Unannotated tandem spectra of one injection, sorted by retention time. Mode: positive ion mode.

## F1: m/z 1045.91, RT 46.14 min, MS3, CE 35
ProductMz	RA
331.274	12
407.510	10
477.177	14
559.797	26
600.178	13
605.072	20
689.559	8
706.504	11
728.118	20
736.770	13
788.781	30
821.693	34
826.521	23
847.875	14
850.815	25
866.754	10
878.620	14
880.615	7
883.049	12
903.744	27
944.069	15
946.288	43
953.179	17
955.669	34
962.727	72
976.047	58
996.434	48
997.572	44
1002.188	100
1013.132	22
1014.070	92
1019.076	32
1019.833	97
1020.497	8
1035.136	12
1036.508	13

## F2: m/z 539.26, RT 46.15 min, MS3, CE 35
ProductMz	RA
261.067	5
279.154	100

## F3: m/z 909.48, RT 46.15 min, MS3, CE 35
ProductMz	RA
279.228	31
371.251	44
538.738	6
539.356	64
603.441	34
631.329	100
652.249	22
728.557	6
746.482	16
863.543	4
881.534	5
891.588	11
892.502	11

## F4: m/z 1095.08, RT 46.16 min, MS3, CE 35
ProductMz	RA
706.525	10
848.265	6
870.706	4
953.371	4
963.304	5
982.374	8
987.401	7
995.999	9
996.630	4
1002.124	23
1010.783	5
1019.120	14
1025.124	37
1036.421	6
1040.831	7
1046.098	100
1048.204	4
1052.415	6
1057.345	14
1071.163	7
1074.660	4
1079.960	22

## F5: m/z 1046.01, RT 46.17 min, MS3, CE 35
ProductMz	RA
395.279	8
488.806	5
538.481	10
706.281	16
799.208	7
844.137	10
856.780	7
864.460	15
955.728	8
968.672	4
976.297	23
981.558	16
987.147	45
990.359	11
993.046	12
996.350	77
1002.187	100
1003.231	6
1006.785	4
1010.661	4
1019.227	21
1020.566	33
1034.114	13
1036.321	9

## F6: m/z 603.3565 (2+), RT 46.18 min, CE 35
ProductMz	RA
441.352	6
488.501	17
531.022	14
544.999	100
594.449	7
765.510	16
975.625	24
976.670	7

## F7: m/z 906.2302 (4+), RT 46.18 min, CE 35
ProductMz	RA
1045.921	9
1094.934	100
1974.431	4
1983.849	8
1986.934	8
1998.130	5

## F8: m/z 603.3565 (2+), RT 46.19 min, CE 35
ProductMz	RA
441.297	5
488.467	9
531.135	12
545.074	100
545.966	4
594.564	7
765.490	11
766.523	5
975.598	17
976.607	10

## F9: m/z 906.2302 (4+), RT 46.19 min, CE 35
ProductMz	RA
341.232	4
1046.004	8
1094.516	9
1095.130	100
1127.309	4
1971.602	4
1979.862	15
1996.382	6

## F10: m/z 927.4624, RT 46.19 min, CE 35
ProductMz	RA
279.219	31
389.218	16
442.370	4
469.236	9
507.102	4
536.361	7
539.243	100
604.235	7
621.363	4
632.109	34
649.441	50
652.432	25
746.273	6
821.287	4
909.512	98
910.478	7
912.465	4

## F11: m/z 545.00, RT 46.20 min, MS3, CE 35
ProductMz	RA
464.309	8
471.429	5
474.369	10
488.311	58
488.983	15
495.357	4
512.362	6
530.896	100
531.526	24

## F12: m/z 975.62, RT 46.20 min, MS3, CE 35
ProductMz	RA
464.298	9
512.401	8
541.515	5
578.793	5
665.283	5
674.567	53
722.669	7
765.302	12
821.822	10
906.598	5
947.628	100
957.552	8

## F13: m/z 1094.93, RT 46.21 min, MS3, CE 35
ProductMz	RA
706.443	11
956.922	5
987.191	7
995.974	11
1002.086	10
1019.340	13
1024.745	15
1036.591	10
1045.826	100
1051.220	9
1051.835	6
1057.190	12
1062.137	6
1074.179	4
1079.825	16
1083.440	6

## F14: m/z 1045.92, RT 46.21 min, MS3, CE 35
ProductMz	RA
451.387	9
482.532	14
526.323	5
593.593	7
611.735	13
661.708	7
697.336	7
706.586	16
800.756	58
836.822	15
838.508	5
849.085	10
862.248	21
870.927	16
887.677	6
904.479	20
925.946	7
941.348	28
952.815	20
956.750	5
962.993	27
963.771	16
976.042	49
981.365	43
987.257	9
995.976	74
996.616	4
1002.091	100
1003.266	10
1007.536	7
1015.119	11
1019.323	30
1031.091	28

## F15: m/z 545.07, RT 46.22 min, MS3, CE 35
ProductMz	RA
211.126	4
432.018	6
464.387	7
465.560	4
468.089	5
474.186	7
488.501	58
512.267	7
531.087	100

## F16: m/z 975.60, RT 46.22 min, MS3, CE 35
ProductMz	RA
464.327	14
512.414	8
566.251	4
578.844	6
609.300	5
646.759	5
674.444	40
708.610	5
722.359	6
765.303	11
822.662	5
848.587	6
929.493	8
931.520	5
947.690	100

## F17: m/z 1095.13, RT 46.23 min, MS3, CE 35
ProductMz	RA
673.556	4
706.449	6
847.663	6
963.598	7
982.503	6
988.175	7
996.312	16
1001.517	4
1002.340	7
1015.806	7
1019.049	5
1019.677	5
1025.031	28
1036.761	6
1040.239	6
1045.908	100
1048.133	5
1057.384	17
1073.884	5
1079.920	15

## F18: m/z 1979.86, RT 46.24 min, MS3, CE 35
ProductMz	RA
1801.327	18
1809.238	14
1825.458	5
1841.744	11
1855.456	5
1870.532	6
1883.800	11
1887.377	16
1898.435	34
1911.051	5
1928.856	8
1936.071	15
1936.851	7
1942.886	5
1944.043	9
1945.129	8
1950.016	16
1956.046	35
1962.316	17
1963.742	17
1964.604	5
1966.855	11
1969.970	11
1972.810	100
1974.434	6
1975.452	6
1977.844	6

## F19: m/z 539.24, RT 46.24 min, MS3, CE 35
ProductMz	RA
279.176	100

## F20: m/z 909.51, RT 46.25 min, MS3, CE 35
ProductMz	RA
257.981	28
336.123	18
371.353	78
418.646	18
455.596	38
493.483	36
539.217	50
632.068	61
652.327	38
728.856	100
746.698	70

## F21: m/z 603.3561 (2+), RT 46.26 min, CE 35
ProductMz	RA
441.346	5
488.426	13
531.008	14
544.989	100
765.480	15
975.637	27
976.681	5

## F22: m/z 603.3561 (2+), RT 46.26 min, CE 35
ProductMz	RA
441.311	5
488.553	10
531.005	14
545.039	100
594.539	9
765.466	14
766.469	6
975.617	21
976.627	9

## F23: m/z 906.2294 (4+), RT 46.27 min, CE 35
ProductMz	RA
1046.043	8
1094.575	10
1095.179	100
1127.241	4
1893.150	6
1956.245	5
1997.363	6

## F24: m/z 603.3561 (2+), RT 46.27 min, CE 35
ProductMz	RA
441.324	9
488.539	18
531.106	22
544.895	100
545.552	75
594.616	12
765.473	19
766.606	7
975.630	28
976.638	14

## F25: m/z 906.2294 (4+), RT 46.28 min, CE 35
ProductMz	RA
888.901	5
1094.675	36
1830.313	6
1843.028	5
1888.716	7
1898.142	24
1913.198	5
1922.978	7
1927.806	13
1930.620	5
1936.782	22
1948.186	4
1949.839	8
1951.995	30
1957.570	7
1958.906	5
1962.021	32
1969.895	31
1970.736	7
1971.868	6
1972.916	12
1974.578	16
1975.641	8
1976.529	100
1980.905	19
1981.788	5
1982.523	8
1983.584	42
1985.031	5
1987.502	7
1988.874	4
1989.943	5
1992.687	10
1994.271	68
1996.362	28
1999.523	33

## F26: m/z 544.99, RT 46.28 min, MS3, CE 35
ProductMz	RA
394.528	5
464.463	17
467.991	6
471.172	5
474.386	10
488.454	67
495.468	4
512.484	6
530.874	100
531.567	16
535.908	6

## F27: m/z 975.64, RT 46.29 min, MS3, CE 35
ProductMz	RA
407.511	6
464.389	16
541.591	6
569.672	5
674.580	30
680.585	4
708.605	8
765.412	12
822.731	5
930.974	5
947.716	100
948.707	4
957.645	6

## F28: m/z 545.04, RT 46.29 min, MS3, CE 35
ProductMz	RA
464.362	10
467.918	5
474.515	8
488.361	46
488.970	17
495.364	4
512.377	5
531.098	100

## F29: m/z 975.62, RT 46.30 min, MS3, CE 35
ProductMz	RA
331.613	5
407.306	7
464.344	27
484.483	7
512.320	9
551.604	4
579.655	8
623.447	4
674.483	46
722.551	23
731.454	6
737.491	8
765.647	8
821.703	9
829.689	6
862.572	11
906.543	8
940.933	7
947.648	100
957.448	26

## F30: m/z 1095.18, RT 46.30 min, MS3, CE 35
ProductMz	RA
706.439	5
847.609	8
963.349	5
981.621	4
987.665	4
996.460	12
1000.396	5
1002.529	11
1011.158	5
1013.483	5
1019.862	8
1025.010	18
1036.637	18
1040.588	7
1046.014	100
1047.696	7
1051.337	5
1056.426	6
1057.651	18
1069.003	6
1074.254	7
1080.045	12
1080.947	4
1083.375	8

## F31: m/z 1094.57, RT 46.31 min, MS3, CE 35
ProductMz	RA
547.455	6
593.398	5
633.489	8
673.582	7
706.532	5
742.465	6
832.443	5
847.696	6
891.821	5
902.844	5
914.370	5
943.102	6
957.325	5
969.542	11
981.971	8
987.462	8
996.117	5
1002.958	5
1011.226	4
1012.967	5
1014.002	13
1018.927	14
1024.805	48
1031.353	8
1033.840	6
1036.470	9
1045.926	100
1047.922	15
1051.986	7
1055.890	8
1057.293	46
1057.955	6
1062.390	15
1073.415	5
1079.879	20
1083.091	5

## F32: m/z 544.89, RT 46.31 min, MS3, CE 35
ProductMz	RA
447.175	5
464.357	8
467.835	5
474.328	10
488.521	55
512.312	7
531.106	100

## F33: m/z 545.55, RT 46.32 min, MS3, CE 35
ProductMz	RA
464.349	9
467.804	6
474.367	8
488.381	41
489.044	24
495.434	5
512.480	5
531.090	100
532.035	19

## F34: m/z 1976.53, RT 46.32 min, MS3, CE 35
ProductMz	RA
1808.022	5
1822.740	5
1839.751	14
1856.145	4
1868.404	10
1870.892	15
1886.093	14
1889.579	10
1891.904	7
1905.757	5
1907.272	9
1909.989	12
1913.119	4
1922.480	11
1925.530	6
1927.119	39
1927.990	7
1929.649	56
1930.682	10
1937.739	5
1941.416	15
1946.111	100
1948.520	10
1953.214	4
1957.804	7
1960.037	5
1961.925	5
1962.937	40
1964.197	38
1965.406	19
1966.584	15
1967.865	12
1968.962	27
1969.691	18
1970.787	10
1971.415	8

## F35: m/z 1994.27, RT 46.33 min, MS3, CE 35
ProductMz	RA
1805.738	63
1836.712	7
1837.432	10
1838.398	7
1849.875	10
1872.128	7
1888.490	37
1899.331	10
1903.406	100
1906.807	11
1907.986	16
1910.325	9
1912.643	12
1918.043	13
1923.696	27
1927.865	7
1928.844	11
1933.303	89
1934.313	10
1938.872	12
1945.990	29
1948.243	10
1951.102	17
1959.470	10
1966.322	8
1967.088	15
1970.395	13
1971.977	47
1979.792	30
1981.327	13
1983.920	12
1985.879	12
1986.799	20
1989.470	19
1990.231	8
1992.107	30

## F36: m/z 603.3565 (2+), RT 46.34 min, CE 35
ProductMz	RA
441.405	5
488.529	13
531.128	16
545.068	100
594.561	7
765.441	12
975.601	17
976.666	9

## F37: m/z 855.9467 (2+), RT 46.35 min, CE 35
ProductMz	RA
629.174	5
692.201	4
710.394	14
711.356	5
728.427	74
745.466	5
747.375	8
748.002	6
774.503	8
820.477	29
842.136	10
891.453	24
983.649	100
984.749	11
1082.421	4
1499.652	11

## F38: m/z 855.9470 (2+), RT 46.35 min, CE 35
ProductMz	RA
459.331	4
516.719	21
592.575	7
728.398	100
733.100	8
796.633	18
797.703	5
798.629	8
820.527	18
823.658	48
837.384	37
845.245	62
874.312	13
889.176	40
891.476	89
975.073	43
983.575	85
998.095	14
1035.532	5
1096.905	54
1110.527	31
1181.138	16
1500.052	11
1522.983	22
1639.573	5
1674.216	9
1694.315	4
1708.809	17

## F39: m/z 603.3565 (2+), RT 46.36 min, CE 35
ProductMz	RA
441.319	9
488.535	15
531.110	23
544.911	100
545.551	78
594.432	9
595.195	6
765.474	22
766.544	8
975.627	31
976.596	14
977.590	4

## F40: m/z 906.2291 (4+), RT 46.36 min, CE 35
ProductMz	RA
1822.507	20
1872.749	11
1904.387	35
1909.015	6
1914.495	7
1943.948	6
1945.076	9
1949.307	7
1956.819	10
1959.020	15
1965.681	6
1969.919	21
1978.221	6
1980.013	21
1980.950	100
1981.828	16
1984.967	6
1991.155	14
1992.379	11
1993.437	10
1995.762	13
1998.648	5

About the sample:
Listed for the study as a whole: food metagenome, blank sample
Instrument: LTQ-FT (Thermo Fisher Scientific)
Sample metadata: organism: food metagenome; food: Lactic acid bacteria beverages
Project: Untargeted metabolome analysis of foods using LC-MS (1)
